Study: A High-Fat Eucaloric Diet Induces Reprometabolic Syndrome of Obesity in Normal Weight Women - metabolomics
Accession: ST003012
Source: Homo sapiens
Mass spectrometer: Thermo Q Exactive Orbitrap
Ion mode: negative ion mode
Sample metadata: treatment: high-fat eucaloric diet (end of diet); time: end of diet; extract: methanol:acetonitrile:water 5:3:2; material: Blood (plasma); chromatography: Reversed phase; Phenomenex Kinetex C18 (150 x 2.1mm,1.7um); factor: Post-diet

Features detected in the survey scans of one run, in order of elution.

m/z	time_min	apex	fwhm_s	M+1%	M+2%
611.406	2.28	1.4e5	8	-	-
363.255	2.28	1.1e5	2	-	-
201.906	2.28	4.7e4	4	-	-
85.173	2.28	4.5e4	8	-	-
104.024	2.28	5.3e5	1	-	-
243.197	2.28	3.0e5	8	-	-
111.055	2.28	2.0e5	9	-	-
100.039	2.28	1.7e5	45	-	-
404.292	2.28	1.5e5	17	-	-
389.331	2.28	8.4e4	3	-	-
343.268	2.28	8.1e4	14	-	-
688.582	2.28	7.1e4	14	-	-
129.029	2.28	5.5e4	6	-	-
116.931	2.29	8.9e4	11	-	-
126.066	2.29	6.7e4	4	-	-
233.155	2.29	4.9e5	2	-	-
341.174	2.29	2.3e5	10	-	-
431.318	2.29	1.4e5	3	-	-
527.451	2.29	1.1e5	2	-	-
617.483	2.29	9.5e4	5	-	-
343.171	2.29	8.6e4	11	-	-
677.450	2.29	4.9e4	5	-	-
389.275	2.30	4.9e5	20	24	-
405.305	2.30	3.7e5	13	-	-
867.596	2.30	2.5e5	20	48	-
247.170	2.30	2.4e5	2	-	-
449.295	2.30	2.2e5	8	32	29
521.259	2.30	1.5e5	23	-	-
429.302	2.30	1.5e5	2	-	-
535.275	2.30	1.4e5	24	-	-
545.265	2.30	1.3e5	22	-	-
513.238	2.30	1.1e5	26	-	-
531.249	2.30	1.0e5	18	-	-
612.407	2.30	9.9e4	6	-	-
549.290	2.30	9.5e4	19	-	-
468.235	2.30	9.2e4	18	-	-
752.554	2.30	7.8e4	13	-	-
503.360	2.30	7.5e4	2	-	-
724.530	2.30	6.8e4	15	-	-
439.256	2.30	6.0e4	2	-	-
495.319	2.30	5.9e4	5	-	-
528.256	2.30	4.6e4	2	-	-
313.239	2.31	5.3e5	3	21	-
166.040	2.31	3.9e5	2	-	-
100.998	2.31	3.5e5	4	-	-
67.029	2.31	3.3e5	7	-	-
230.105	2.31	2.3e5	6	-	-
149.009	2.31	2.1e5	2	-	-
181.051	2.31	1.4e5	14	-	-
387.098	2.31	1.4e5	2	-	-
120.043	2.31	1.2e5	18	-	-
173.057	2.31	1.1e5	6	-	-
207.088	2.31	1.1e5	11	-	-
203.105	2.31	1.0e5	15	-	-
354.203	2.31	1.0e5	14	-	-
467.252	2.31	9.1e4	32	-	-
213.097	2.31	8.4e4	3	-	-
267.100	2.31	8.0e4	4	-	-
785.671	2.31	6.3e4	4	-	-
123.030	2.31	6.0e4	4	-	-
433.103	2.31	1.3e5	1	-	-
241.181	2.32	4.5e5	2	-	-
217.073	2.32	1.2e5	14	-	-
77.013	2.32	9.0e4	7	-	-
168.077	2.32	8.1e4	7	-	-
238.110	2.32	6.1e4	4	-	-
347.262	2.32	5.9e4	5	-	-
133.040	2.33	3.1e5	12	-	-
160.935	2.33	5.8e4	3	-	-
295.228	2.33	2.6e5	8	24	-
158.035	2.33	1.2e5	14	-	-
149.054	2.33	1.1e5	17	-	-
141.066	2.33	7.9e4	31	-	-
283.228	2.34	1.2e5	4	-	-
339.254	2.34	7.7e4	4	-	-
702.598	2.34	6.8e4	5	-	-
253.085	2.34	6.2e4	3	-	-
617.483	2.34	8.0e4	9	-	-
363.255	2.34	8.0e4	2	-	-
232.120	2.34	7.2e4	2	-	-
587.239	2.35	8.9e4	7	-	-
437.328	2.35	8.4e4	2	-	-
792.579	2.35	7.8e4	3	-	-
461.328	2.35	6.4e4	5	-	-
250.145	2.36	3.5e5	2	-	-
365.271	2.37	4.8e5	1	27	-
489.359	2.37	1.3e5	2	-	-
94.028	2.37	1.1e5	9	-	-
90.008	2.38	4.8e5	2	-	-
100.998	2.38	4.4e5	2	-	-
97.003	2.38	1.1e5	9	-	-
72.992	2.38	8.0e4	3	-	-
164.057	2.38	8.0e4	3	-	-
545.210	2.38	1.0e5	8	-	-
617.063	2.38	9.5e4	1	-	-
481.354	2.39	1.2e5	2	-	-
158.071	2.40	5.3e5	11	-	-
156.056	2.40	5.2e5	7	-	-
202.073	2.40	5.2e5	7	-	-
119.060	2.40	5.0e5	3	-	-
158.046	2.40	4.9e5	7	-	-
142.040	2.40	4.7e5	7	-	-
252.101	2.40	4.6e5	6	-	-
237.089	2.40	4.6e5	6	-	-
216.089	2.40	4.5e5	7	-	-
169.051	2.40	4.5e5	6	-	-
160.051	2.40	4.2e5	10	-	-
173.046	2.40	4.2e5	8	-	-
211.073	2.40	4.2e5	3	-	-
204.089	2.40	4.0e5	7	-	-
149.082	2.40	3.7e5	3	-	-
224.094	2.40	3.6e5	3	-	-
164.082	2.40	3.6e5	5	-	-
215.105	2.40	3.5e5	3	-	-
191.093	2.40	3.4e5	11	-	-
228.089	2.40	3.4e5	2	-	-
176.093	2.40	3.4e5	3	-	-
155.035	2.40	3.3e5	8	-	-
201.078	2.40	3.3e5	3	-	-
122.071	2.40	3.1e5	7	-	-
243.100	2.40	3.1e5	7	-	-
214.110	2.40	3.0e5	7	-	-
115.029	2.40	3.0e5	9	-	-
214.073	2.40	3.0e5	10	-	-
240.100	2.40	2.9e5	8	-	-
203.093	2.40	2.9e5	7	-	-
187.098	2.40	2.9e5	3	-	-
202.109	2.40	2.8e5	3	-	-
226.110	2.40	2.8e5	3	-	-
254.116	2.40	2.8e5	2	-	-
251.105	2.40	2.8e5	3	-	-
175.098	2.40	2.8e5	3	-	-
241.121	2.40	2.8e5	3	-	-
197.083	2.40	2.8e5	7	-	-
146.046	2.40	2.7e5	3	-	-
174.067	2.40	2.6e5	3	-	-
229.084	2.40	2.5e5	7	-	-
131.043	2.40	2.5e5	11	-	-
117.045	2.40	2.4e5	14	-	-
278.116	2.40	2.4e5	2	-	-
151.061	2.40	2.4e5	9	-	-
170.072	2.40	2.3e5	2	-	-
110.071	2.40	2.3e5	8	-	-
242.116	2.40	2.2e5	2	-	-
218.104	2.40	2.2e5	15	-	-
180.077	2.40	2.1e5	11	-	-
170.046	2.40	2.1e5	8	-	-
264.101	2.40	2.1e5	3	-	-
257.116	2.40	2.0e5	3	-	-
241.084	2.40	2.0e5	3	-	-
229.121	2.40	1.9e5	5	-	-
163.098	2.40	1.9e5	3	-	-
176.082	2.40	1.9e5	9	-	-
280.132	2.40	1.9e5	8	-	-
176.057	2.40	1.8e5	9	-	-
238.085	2.40	1.7e5	11	-	-
265.121	2.40	1.7e5	5	-	-
179.057	2.40	1.7e5	5	-	-
268.132	2.40	1.7e5	9	-	-
305.127	2.40	1.7e5	4	-	-
119.043	2.40	1.6e5	15	-	-
293.127	2.40	1.6e5	10	-	-
219.088	2.40	1.6e5	12	-	-
257.212	2.40	1.6e5	7	-	-
125.054	2.40	1.6e5	11	-	-
195.067	2.40	1.5e5	3	-	-
190.109	2.40	1.5e5	15	-	-
152.082	2.40	1.4e5	9	-	-
185.046	2.40	1.4e5	4	-	-
208.063	2.40	1.3e5	7	-	-
197.058	2.40	1.3e5	8	-	-
238.110	2.40	1.2e5	8	-	-
307.143	2.40	1.2e5	10	-	-
218.068	2.40	1.2e5	6	-	-
249.089	2.40	1.2e5	13	-	-
292.132	2.40	1.1e5	11	-	-
154.040	2.40	1.1e5	3	-	-
240.089	2.40	1.1e5	11	-	-
119.048	2.40	1.0e5	10	-	-
137.054	2.40	1.0e5	11	-	-
232.084	2.40	9.8e4	10	-	-
192.089	2.40	9.6e4	14	-	-
221.104	2.40	9.4e4	6	-	-
215.068	2.40	9.1e4	2	-	-
236.094	2.40	8.8e4	12	-	-
245.116	2.40	8.2e4	8	-	-
162.030	2.40	7.9e4	4	-	-
284.127	2.40	7.5e4	2	-	-
267.112	2.40	7.3e4	2	-	-
431.320	2.40	6.0e4	6	-	-
607.444	2.41	5.1e5	2	38	-
267.158	2.41	3.0e5	2	-	-
443.281	2.41	2.1e5	2	-	-
281.174	2.41	1.5e5	1	-	-
245.176	2.41	1.4e5	2	-	-
295.159	2.41	1.2e5	1	-	-
527.201	2.41	7.7e4	16	-	-
495.318	2.41	7.6e4	18	-	-
122.032	2.41	6.5e4	4	-	-
421.300	2.41	5.9e4	3	-	-
